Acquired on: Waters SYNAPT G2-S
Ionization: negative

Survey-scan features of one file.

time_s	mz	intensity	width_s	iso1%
58	330.879	1.8e3	10	16
59	182.955	9.4e2	4	-
59	210.951	8.8e2	7	-
61	224.999	1.1e3	8	-
61	428.960	8.6e2	8	-
62	201.038	8.1e4	3	-
62	89.025	2.1e4	4	-
62	128.035	6.9e3	3	-
62	322.944	1.8e3	3	-
62	146.983	8.3e2	4	-
63	157.012	5.4e3	7	-
63	263.008	4.3e3	3	-
63	218.982	4.3e3	8	-
63	292.986	2.4e3	9	-
63	144.960	1.6e3	4	-
63	286.969	1.5e3	8	-
63	188.949	1.1e3	8	-
63	172.977	1.0e3	8	-
63	324.924	1.0e3	8	-
64	360.974	1.6e3	9	-
70	398.866	2.3e3	63	16
71	466.853	1.4e3	49	-
73	290.891	7.3e2	37	-
74	194.905	3.2e3	84	-
75	498.824	8.5e2	63	-
76	234.934	9.3e2	5	-
79	330.880	1.8e3	85	-
79	534.840	1.4e3	86	-
79	226.877	1.0e3	54	-
81	244.887	1.1e3	74	-
87	150.916	2.2e3	80	-
88	289.885	1.3e3	226	-
102	184.877	1.2e3	66	-
110	358.874	7.7e2	67	-
119	602.828	8.6e2	91	-
123	466.854	1.1e3	31	-
126	226.877	7.9e2	31	-
147	339.867	1.7e3	240	-
160	244.887	7.4e2	67	-
163	186.930	8.7e2	32	-
164	164.927	7.7e2	30	-
167	254.914	7.4e2	7	-
169	466.853	8.4e2	45	-
170	239.903	9.1e2	88	-
172	243.880	2.2e3	210	-
182	195.913	7.6e2	6	-
183	254.917	1.0e3	59	-
183	654.841	9.0e2	15	-
185	592.872	8.2e2	90	-
205	167.033	1.0e3	3	-
211	298.942	1.2e3	98	-
211	321.857	8.6e2	38	-
217	180.973	4.4e3	192	-
228	292.926	1.0e3	83	-
230	456.898	9.1e2	79	-
234	316.947	7.8e3	355	-
235	382.894	1.2e3	33	-
236	654.841	9.5e2	34	-
240	366.929	8.0e2	78	-
241	102.957	1.2e3	120	-
241	524.885	9.8e2	68	-
244	512.851	7.5e2	27	-
246	520.908	2.9e3	188	-
246	656.882	9.8e2	58	-
249	254.917	8.0e2	25	-
250	384.934	4.7e3	339	9
251	232.924	7.3e2	30	-
253	112.986	1.1e4	194	-
258	224.060	6.7e5	5	6
258	149.987	3.2e4	5	4
258	471.107	2.7e4	4	17
258	292.047	2.5e4	5	9
258	428.020	6.6e3	5	-
258	496.008	5.1e3	5	15
258	539.094	3.9e3	3	-
258	360.033	3.7e3	5	-
258	675.067	3.1e3	4	-
258	308.012	3.0e3	5	-
258	563.994	2.8e3	5	-
258	631.982	2.3e3	5	-
258	375.998	1.8e3	5	-
258	557.977	1.3e3	4	-
258	625.964	9.5e2	3	-
258	284.015	9.0e2	4	-
258	767.954	8.9e2	6	-
258	417.992	8.6e2	4	-
258	511.974	8.4e2	4	-
258	761.942	7.8e2	3	-
258	336.072	7.6e2	5	-
259	282.018	3.1e3	5	-
259	699.969	1.5e3	4	-
259	443.986	1.4e3	5	-
264	146.961	1.8e3	170	-
266	586.855	1.3e3	212	-
274	378.917	3.9e3	355	-
277	213.964	4.5e3	9	13
277	582.878	1.3e3	133	-
277	592.872	8.9e2	52	-
284	452.921	3.7e3	160	-
284	360.912	1.2e3	223	13
